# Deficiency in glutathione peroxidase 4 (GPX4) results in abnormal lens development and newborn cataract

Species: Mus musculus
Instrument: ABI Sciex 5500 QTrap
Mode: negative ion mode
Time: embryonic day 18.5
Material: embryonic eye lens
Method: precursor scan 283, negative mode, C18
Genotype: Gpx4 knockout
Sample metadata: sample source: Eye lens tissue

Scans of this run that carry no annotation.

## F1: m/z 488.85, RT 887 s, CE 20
301.08;24%
305.02;24%
325.03;21%
344.99;30%
361.02;18%
363.01;21%
364.98;23%
368.93;18%
388.96;39%
409.03;22%
428.90;46%
448.90;37%
468.92;39%
488.93;100%

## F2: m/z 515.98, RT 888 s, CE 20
331.99;12%
352.00;14%
371.97;14%
375.94;14%
395.95;20%
415.94;16%
430.01;12%
435.92;27%
447.95;13%
455.92;17%
456.10;18%
475.94;22%
495.94;38%
515.94;100%

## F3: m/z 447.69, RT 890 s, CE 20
303.91;24%
317.05;6%
318.04;5%
320.01;8%
324.05;8%
343.99;7%
347.99;21%
361.96;5%
367.95;23%
379.88;6%
387.95;38%
407.94;28%
427.93;31%
447.91;100%

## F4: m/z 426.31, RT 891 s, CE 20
298.00;9%
302.04;12%
306.03;6%
318.02;9%
320.02;13%
326.05;18%
345.98;23%
357.99;6%
365.96;41%
366.95;6%
385.95;25%
405.96;26%
406.92;10%
425.97;100%

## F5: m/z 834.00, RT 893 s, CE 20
255.25;24%
281.24;34%
282.23;29%
309.28;49%
310.31;34%
311.30;16%
419.21;11%
508.34;28%
509.30;25%
649.96;13%
772.54;10%
773.46;100%
774.49;35%
833.84;18%

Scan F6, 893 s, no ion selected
422.00;33%
455.00;100%
474.00;67%
483.00;83%
486.60;50%
791.50;33%
806.75;100%
832.80;33%
934.29;25%

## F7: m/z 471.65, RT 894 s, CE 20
298.01;8%
308.02;11%
327.96;15%
332.08;7%
342.04;12%
344.05;8%
348.04;8%
371.97;9%
385.95;6%
391.93;16%
411.94;33%
431.95;17%
451.94;25%
472.00;100%

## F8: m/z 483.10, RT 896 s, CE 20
298.97;15%
316.94;21%
318.98;22%
338.98;38%
356.96;18%
358.95;32%
362.99;17%
378.92;18%
382.93;24%
402.95;29%
422.95;34%
442.91;23%
462.91;23%
482.94;100%

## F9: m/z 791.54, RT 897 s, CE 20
255.25;25%
256.22;12%
323.27;8%
403.22;13%
404.25;9%
474.29;17%
475.30;11%
492.26;67%
492.80;17%
493.26;81%
493.63;11%
518.84;8%
731.48;100%
731.77;10%

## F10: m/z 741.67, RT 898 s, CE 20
121.05;21%
408.94;24%
478.08;26%
535.99;31%
536.93;24%
577.98;26%
581.92;30%
601.91;31%
617.96;24%
621.94;29%
681.93;31%
701.89;61%
721.90;45%
742.01;100%

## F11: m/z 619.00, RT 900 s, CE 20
410.97;21%
414.95;41%
426.95;18%
434.96;36%
454.95;39%
459.00;17%
474.90;19%
498.94;31%
518.92;32%
538.90;40%
558.92;43%
578.91;35%
598.91;38%
618.93;100%

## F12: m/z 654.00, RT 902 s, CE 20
376.94;14%
410.03;15%
449.99;14%
467.93;16%
469.94;16%
489.95;18%
493.91;17%
513.96;15%
553.92;27%
573.92;29%
593.95;31%
613.94;45%
633.91;37%
653.94;100%

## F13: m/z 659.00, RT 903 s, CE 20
366.88;30%
410.92;26%
430.90;22%
434.95;26%
454.92;59%
474.89;34%
494.96;22%
511.09;22%
514.95;31%
538.91;26%
598.94;44%
618.88;60%
638.93;44%
658.96;100%

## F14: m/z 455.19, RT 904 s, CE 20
311.01;35%
329.05;21%
330.99;33%
334.97;22%
354.95;19%
367.05;23%
371.02;15%
374.97;34%
394.95;46%
409.23;26%
414.95;48%
434.92;58%
454.92;100%
455.20;19%

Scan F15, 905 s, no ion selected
427.42;73%
589.25;36%
746.00;18%
806.77;82%
833.47;100%

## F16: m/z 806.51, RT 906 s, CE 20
255.25;59%
282.22;4%
283.23;19%
398.96;3%
462.35;7%
480.25;5%
490.41;4%
507.25;4%
508.23;48%
586.82;4%
746.43;100%
746.91;10%
766.98;8%
787.00;6%

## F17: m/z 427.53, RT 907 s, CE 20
284.02;14%
299.01;76%
304.03;62%
319.88;41%
328.05;100%
347.04;17%
347.98;59%
348.48;17%
363.96;55%
367.91;34%
383.98;21%
387.89;97%
407.97;93%
427.32;34%

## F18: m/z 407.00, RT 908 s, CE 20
254.98;12%
298.98;12%
301.04;14%
303.01;13%
306.98;19%
319.01;15%
323.00;13%
327.00;29%
346.98;46%
366.96;43%
386.95;40%
387.19;31%
406.95;90%
407.19;100%

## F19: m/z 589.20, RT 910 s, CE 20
344.97;19%
365.04;25%
376.98;22%
420.90;20%
425.00;28%
444.96;23%
448.90;28%
464.90;22%
468.93;22%
488.94;22%
508.93;48%
528.92;37%
568.93;23%
588.91;100%

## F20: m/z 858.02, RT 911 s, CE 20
309.23;4%
797.52;100%
798.01;2%
798.52;27%

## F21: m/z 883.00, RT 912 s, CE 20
307.09;38%
444.94;53%
462.91;36%
464.85;34%
576.96;31%
598.88;46%
618.93;61%
633.06;38%
696.85;30%
702.88;31%
762.91;47%
802.84;36%
862.92;50%
882.92;100%

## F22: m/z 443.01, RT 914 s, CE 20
298.95;11%
299.15;8%
314.99;10%
316.99;9%
319.02;18%
337.03;8%
339.00;9%
342.98;14%
354.97;11%
362.96;13%
382.96;31%
402.94;34%
422.95;38%
442.94;100%

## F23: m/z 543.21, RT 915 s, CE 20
319.01;24%
338.99;29%
358.96;25%
378.95;31%
402.97;18%
418.95;20%
422.96;15%
438.97;17%
443.01;13%
462.94;31%
482.92;38%
502.89;35%
522.91;51%
542.95;100%

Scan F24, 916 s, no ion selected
426.43;30%
499.00;100%
514.36;15%
808.76;39%

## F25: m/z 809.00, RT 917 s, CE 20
325.07;45%
382.95;67%
438.91;42%
481.00;100%
509.01;38%
524.91;42%
544.78;35%
584.91;55%
668.91;52%
688.84;52%
748.85;71%
768.88;55%
788.90;67%
808.89;48%

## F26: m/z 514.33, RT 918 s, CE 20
325.06;22%
350.00;32%
350.99;43%
368.96;25%
389.93;25%
390.96;24%
393.98;48%
413.98;32%
434.98;25%
453.98;59%
454.91;32%
473.91;40%
493.96;40%
513.97;100%

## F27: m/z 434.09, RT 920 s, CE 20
172.14;11%
306.00;15%
310.06;22%
310.97;9%
313.95;9%
327.95;9%
330.03;17%
334.01;19%
354.03;26%
373.93;58%
374.56;8%
393.92;21%
413.94;22%
433.97;100%

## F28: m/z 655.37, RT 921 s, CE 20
330.98;54%
343.04;94%
358.98;48%
382.99;44%
390.95;36%
410.96;62%
430.90;91%
451.03;53%
470.92;41%
490.95;56%
514.85;39%
594.89;95%
614.92;100%
634.98;40%

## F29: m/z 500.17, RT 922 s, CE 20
302.02;15%
316.01;14%
332.30;14%
344.97;16%
351.98;15%
359.97;23%
371.97;22%
396.08;28%
399.95;22%
419.93;17%
439.94;31%
459.95;33%
479.90;29%
499.93;100%

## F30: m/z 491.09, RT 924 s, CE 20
306.99;20%
314.97;17%
327.03;28%
342.98;24%
346.99;41%
366.98;37%
370.98;33%
390.94;30%
410.94;40%
430.94;48%
450.92;54%
470.93;49%
490.92;100%
491.13;40%

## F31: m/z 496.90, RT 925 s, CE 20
302.99;13%
312.96;34%
332.99;23%
333.31;14%
348.99;14%
352.99;27%
372.96;20%
376.94;11%
396.94;19%
416.96;27%
436.93;38%
456.95;38%
476.96;43%
496.93;100%

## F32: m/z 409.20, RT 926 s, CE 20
265.07;8%
301.02;17%
302.97;9%
304.98;42%
309.01;14%
325.01;12%
329.01;32%
341.01;15%
345.00;8%
348.97;41%
368.94;45%
388.95;51%
408.95;100%
409.24;37%

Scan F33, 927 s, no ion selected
650.00;43%
743.18;32%
806.53;79%
833.05;100%

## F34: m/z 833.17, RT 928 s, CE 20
281.24;47%
284.26;14%
309.20;20%
310.23;30%
427.03;15%
508.24;20%
509.24;11%
588.98;12%
606.86;12%
608.89;26%
672.85;12%
773.44;100%
832.81;12%
833.03;12%

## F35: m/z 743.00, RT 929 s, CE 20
382.94;30%
420.93;38%
498.91;27%
538.96;29%
558.91;37%
562.91;29%
578.87;54%
582.85;27%
598.95;26%
603.01;37%
662.92;28%
682.90;34%
722.92;49%
742.90;100%

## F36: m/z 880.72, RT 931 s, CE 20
372.97;60%
391.01;71%
419.03;66%
426.91;65%
433.02;63%
536.95;85%
636.90;95%
656.88;82%
700.88;60%
736.87;89%
800.91;69%
840.90;94%
860.95;68%
880.89;100%

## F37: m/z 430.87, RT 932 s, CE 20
267.01;10%
303.02;9%
306.96;32%
325.00;11%
326.98;10%
330.96;25%
343.00;11%
345.10;10%
347.01;13%
350.98;27%
370.95;54%
390.95;61%
410.93;68%
430.94;100%

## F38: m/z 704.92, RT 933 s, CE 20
347.12;27%
452.97;28%
500.96;36%
511.18;100%
540.93;44%
544.89;32%
584.87;25%
585.23;70%
598.90;25%
604.94;32%
644.97;27%
664.89;36%
684.86;58%
704.89;98%

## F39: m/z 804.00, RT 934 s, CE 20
255.21;21%
255.66;8%
281.21;22%
382.90;6%
399.96;4%
480.21;26%
506.21;35%
519.88;5%
703.97;9%
724.06;13%
743.60;9%
743.90;7%
744.40;100%
803.99;13%

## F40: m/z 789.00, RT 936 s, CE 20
313.00;38%
316.90;29%
322.95;29%
416.92;29%
454.86;38%
518.93;31%
524.89;54%
542.91;30%
584.85;66%
603.15;36%
668.96;40%
728.86;30%
768.89;33%
788.84;100%

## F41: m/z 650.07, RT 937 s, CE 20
354.04;12%
359.95;15%
392.04;13%
445.94;12%
447.90;16%
465.89;15%
485.89;14%
529.87;22%
549.99;14%
569.88;18%
589.89;27%
609.79;16%
629.94;23%
649.93;100%

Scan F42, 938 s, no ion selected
446.33;88%
468.00;50%
774.00;100%

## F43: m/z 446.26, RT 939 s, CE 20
302.00;27%
312.15;11%
317.98;12%
322.00;15%
326.09;28%
339.95;11%
365.98;35%
378.00;16%
385.90;44%
387.02;14%
405.91;40%
425.97;41%
430.17;11%
445.93;100%

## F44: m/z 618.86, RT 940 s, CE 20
386.94;21%
394.99;32%
414.91;53%
426.91;23%
434.97;80%
438.91;21%
452.90;22%
455.01;43%
458.94;34%
538.88;47%
558.90;31%
578.89;50%
598.91;42%
618.89;100%

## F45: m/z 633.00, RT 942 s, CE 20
408.94;46%
428.94;47%
448.97;71%
450.85;35%
468.93;57%
486.97;37%
488.92;54%
512.95;38%
532.91;47%
552.94;57%
572.99;41%
592.94;76%
612.92;72%
632.90;100%

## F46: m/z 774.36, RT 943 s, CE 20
298.15;44%
311.03;41%
311.33;79%
340.98;41%
474.12;56%
486.85;49%
501.00;69%
514.95;39%
529.95;90%
593.95;39%
629.96;75%
673.88;59%
713.90;100%
735.02;49%

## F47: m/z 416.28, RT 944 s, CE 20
230.14;5%
291.95;8%
312.00;10%
315.99;10%
328.00;7%
332.10;4%
336.03;21%
352.03;9%
355.97;30%
369.97;8%
374.05;5%
375.96;35%
395.97;35%
415.99;100%

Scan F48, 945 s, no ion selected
430.71;38%
490.71;75%
716.00;100%

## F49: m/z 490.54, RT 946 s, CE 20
307.01;23%
311.02;12%
319.04;12%
327.02;12%
346.99;14%
364.96;15%
366.99;35%
386.97;18%
390.94;12%
410.91;27%
430.94;36%
450.88;34%
470.91;43%
490.92;100%

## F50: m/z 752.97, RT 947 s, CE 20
434.99;28%
440.99;29%
488.95;31%
504.89;38%
548.94;31%
592.88;38%
612.89;28%
624.92;31%
652.89;31%
672.85;35%
692.93;31%
712.85;29%
732.90;42%
752.87;100%

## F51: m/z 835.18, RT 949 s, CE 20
283.35;26%
428.95;23%
436.97;42%
442.98;21%
522.96;30%
524.90;42%
544.99;24%
570.94;27%
594.86;24%
608.86;24%
610.87;38%
615.01;33%
754.87;42%
834.94;100%

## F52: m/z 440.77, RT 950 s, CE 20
296.98;13%
301.00;11%
313.04;9%
316.97;43%
320.97;13%
334.95;11%
336.92;16%
341.04;18%
357.01;9%
360.99;20%
380.94;26%
400.94;34%
420.95;29%
440.92;100%

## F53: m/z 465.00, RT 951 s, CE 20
301.00;25%
309.13;17%
316.97;14%
321.01;21%
340.97;16%
344.99;15%
359.00;20%
361.02;18%
384.96;23%
404.93;36%
424.94;38%
444.99;44%
464.93;100%
465.33;23%

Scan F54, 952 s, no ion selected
470.22;100%
497.25;13%

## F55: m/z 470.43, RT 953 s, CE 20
147.05;23%
306.99;25%
323.02;24%
326.98;22%
346.97;33%
350.93;20%
362.95;28%
366.96;31%
370.99;30%
390.97;41%
410.94;39%
430.93;54%
450.94;95%
470.13;100%

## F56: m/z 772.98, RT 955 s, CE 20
376.99;42%
432.96;42%
495.00;47%
500.90;45%
504.99;43%
548.97;50%
626.92;39%
652.90;51%
672.85;52%
692.87;67%
713.08;48%
732.85;57%
752.92;93%
772.93;100%

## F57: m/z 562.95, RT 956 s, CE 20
338.98;36%
342.95;18%
358.96;19%
378.96;19%
398.93;28%
416.95;18%
418.94;22%
422.98;23%
442.95;27%
482.92;21%
502.93;43%
522.93;28%
542.89;41%
562.91;100%

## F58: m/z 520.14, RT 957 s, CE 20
334.15;28%
356.09;58%
375.94;44%
380.03;29%
399.95;77%
415.95;57%
419.99;31%
440.05;42%
452.10;45%
459.93;34%
474.22;39%
479.97;100%
499.87;23%
519.94;98%

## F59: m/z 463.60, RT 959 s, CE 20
314.97;15%
318.01;20%
320.05;28%
324.00;17%
340.01;22%
343.96;21%
358.04;12%
363.98;24%
383.99;35%
395.94;14%
403.95;51%
423.96;51%
443.91;32%
463.93;100%

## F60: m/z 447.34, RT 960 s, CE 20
262.97;16%
300.97;18%
317.01;47%
318.97;20%
320.99;18%
323.06;24%
347.01;21%
359.00;40%
366.96;46%
386.95;28%
401.05;24%
406.94;28%
426.93;44%
447.00;100%

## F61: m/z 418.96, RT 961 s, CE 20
255.02;8%
274.91;10%
294.97;11%
298.91;19%
314.98;19%
316.99;10%
319.00;28%
330.99;12%
339.00;40%
350.96;9%
358.97;60%
378.96;48%
398.95;39%
418.94;100%

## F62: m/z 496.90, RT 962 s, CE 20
313.01;40%
333.03;31%
337.01;18%
339.00;19%
353.00;41%
372.97;26%
392.94;20%
396.93;23%
412.97;19%
416.93;24%
436.94;31%
456.98;23%
476.93;45%
496.93;100%

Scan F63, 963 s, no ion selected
420.60;18%
434.00;12%
446.60;100%
463.00;18%
635.71;18%

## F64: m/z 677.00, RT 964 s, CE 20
372.98;38%
413.02;30%
422.95;42%
450.96;28%
452.93;31%
492.90;26%
532.89;30%
536.94;37%
576.85;32%
596.89;43%
616.94;56%
636.92;47%
656.98;64%
676.90;100%

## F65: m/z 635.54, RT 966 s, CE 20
325.33;20%
367.02;19%
390.85;17%
392.05;17%
407.90;17%
472.03;29%
475.98;17%
555.97;28%
575.97;26%
595.99;41%
615.99;25%
635.15;53%
635.52;100%
635.90;74%

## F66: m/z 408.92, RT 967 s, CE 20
301.03;19%
303.00;11%
305.04;34%
309.00;15%
324.97;14%
328.97;20%
340.92;13%
348.94;44%
361.00;11%
368.95;45%
388.97;55%
389.26;10%
408.93;100%
409.20;40%

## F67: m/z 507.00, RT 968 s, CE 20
316.98;19%
342.96;21%
359.02;21%
362.98;15%
381.00;18%
382.96;21%
400.95;18%
406.95;32%
426.95;23%
446.93;30%
466.92;36%
486.92;37%
506.97;100%
507.36;15%

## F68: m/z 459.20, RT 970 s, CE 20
315.00;20%
318.96;8%
333.02;9%
334.97;18%
339.00;14%
350.97;10%
354.98;11%
358.98;22%
370.99;12%
378.98;29%
398.93;40%
418.94;29%
438.96;30%
458.92;100%

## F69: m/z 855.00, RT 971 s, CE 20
305.06;43%
325.24;69%
356.98;37%
365.04;48%
380.96;60%
382.90;46%
448.92;37%
502.98;37%
671.15;58%
674.85;74%
755.00;65%
814.88;65%
834.91;55%
854.90;100%

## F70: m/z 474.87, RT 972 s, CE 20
309.05;8%
311.00;9%
318.95;7%
329.01;9%
330.97;12%
346.94;7%
350.99;10%
374.96;12%
394.95;18%
407.03;8%
414.94;25%
434.93;32%
454.90;31%
474.95;100%

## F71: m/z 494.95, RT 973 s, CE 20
303.00;14%
304.99;16%
310.96;20%
331.00;20%
350.95;39%
358.98;14%
371.00;21%
374.95;18%
394.96;22%
414.95;23%
434.90;27%
454.95;22%
474.92;42%
494.97;100%

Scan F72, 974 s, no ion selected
407.50;11%
469.31;100%
489.40;17%
495.25;23%
529.00;43%
832.50;11%

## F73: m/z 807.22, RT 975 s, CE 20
360.93;42%
372.95;44%
474.90;43%
502.92;43%
558.97;38%
562.87;100%
582.91;60%
602.88;85%
622.96;44%
662.94;48%
726.84;52%
747.45;49%
786.97;47%
806.89;90%

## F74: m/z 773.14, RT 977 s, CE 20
357.13;40%
458.98;34%
528.89;61%
547.02;81%
548.91;52%
608.91;60%
612.90;41%
632.93;40%
649.05;63%
652.97;44%
667.02;40%
692.83;37%
712.86;61%
772.99;100%

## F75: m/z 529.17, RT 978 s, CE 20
305.05;30%
325.02;51%
345.00;50%
365.02;79%
380.99;23%
385.00;29%
408.92;28%
428.90;42%
448.93;37%
468.93;43%
488.91;76%
508.88;64%
528.94;100%
529.21;26%

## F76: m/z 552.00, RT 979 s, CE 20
341.94;26%
347.99;22%
364.03;18%
367.97;29%
403.96;18%
407.94;41%
427.95;25%
431.92;22%
451.97;37%
471.93;46%
491.91;24%
511.99;39%
531.92;47%
551.91;100%

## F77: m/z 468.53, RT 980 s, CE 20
298.98;22%
305.02;66%
316.99;27%
321.04;37%
325.00;35%
328.98;29%
343.16;26%
344.97;50%
364.97;37%
368.98;37%
388.97;56%
408.92;100%
428.91;74%
448.94;72%

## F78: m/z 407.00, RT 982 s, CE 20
242.98;9%
282.98;12%
303.02;19%
306.99;22%
318.97;22%
326.98;28%
343.03;11%
346.98;47%
361.03;12%
366.97;42%
386.97;63%
387.25;41%
406.96;100%
407.22;78%

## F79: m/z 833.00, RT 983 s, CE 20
446.95;35%
478.95;33%
521.04;47%
534.15;36%
544.89;40%
548.92;41%
588.90;33%
626.89;41%
668.91;43%
772.49;100%
772.89;48%
773.49;49%
792.90;43%
832.83;48%

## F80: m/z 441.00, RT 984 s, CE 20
313.01;10%
314.93;7%
316.98;47%
317.30;8%
320.99;10%
334.99;14%
336.98;20%
340.94;14%
356.96;12%
360.95;23%
380.95;34%
400.92;31%
420.92;35%
440.93;100%

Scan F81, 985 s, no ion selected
401.50;27%
425.36;47%
447.00;100%
767.71;10%
806.12;40%

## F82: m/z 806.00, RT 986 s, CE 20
255.33;28%
281.26;36%
283.30;23%
508.26;29%
561.99;24%
606.07;35%
706.10;52%
726.00;23%
745.94;40%
746.41;100%
746.71;27%
765.83;31%
785.92;52%
805.90;82%

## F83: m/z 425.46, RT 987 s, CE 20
213.15;11%
296.94;10%
304.99;10%
306.09;10%
318.95;22%
341.95;15%
345.02;10%
364.99;15%
366.01;15%
384.94;20%
386.01;17%
405.01;34%
405.91;12%
425.13;100%

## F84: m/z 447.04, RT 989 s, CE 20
303.01;35%
317.01;22%
320.98;11%
322.99;27%
341.01;18%
343.00;12%
346.98;25%
359.02;34%
366.94;25%
386.98;27%
401.06;14%
406.93;26%
426.96;29%
446.92;100%

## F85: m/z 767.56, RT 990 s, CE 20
359.95;36%
376.08;79%
456.97;50%
479.76;47%
482.88;34%
493.99;55%
514.97;41%
522.03;83%
584.04;47%
646.87;100%
721.42;59%
728.00;90%
767.58;57%
767.90;81%

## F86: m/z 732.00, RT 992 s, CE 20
438.06;15%
465.95;18%
467.92;18%
476.00;25%
567.90;23%
585.93;16%
587.94;16%
592.00;18%
611.91;19%
631.99;15%
651.87;18%
691.91;41%
711.91;41%
731.90;100%

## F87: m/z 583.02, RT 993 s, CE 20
358.96;35%
378.97;33%
390.96;34%
398.92;24%
416.98;22%
418.95;30%
462.91;38%
482.92;29%
502.92;48%
522.90;35%
537.42;28%
542.93;65%
562.89;35%
582.93;100%

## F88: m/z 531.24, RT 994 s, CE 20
307.02;19%
326.98;22%
343.02;19%
346.99;19%
366.94;27%
386.95;24%
406.90;34%
410.95;30%
430.94;25%
450.91;31%
470.90;49%
490.93;29%
510.91;24%
530.92;100%

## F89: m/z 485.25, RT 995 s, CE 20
301.01;19%
305.00;16%
306.99;14%
319.01;17%
321.01;26%
341.06;28%
364.95;14%
384.97;27%
400.89;13%
404.95;39%
424.91;44%
444.91;44%
464.90;50%
484.97;100%

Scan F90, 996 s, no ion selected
406.86;80%
426.25;100%
487.18;67%

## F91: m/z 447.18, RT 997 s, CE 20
301.11;15%
302.99;27%
316.99;23%
322.98;18%
340.91;20%
342.98;23%
346.93;19%
359.07;29%
366.97;22%
386.96;23%
401.01;16%
406.92;17%
426.92;51%
446.98;100%
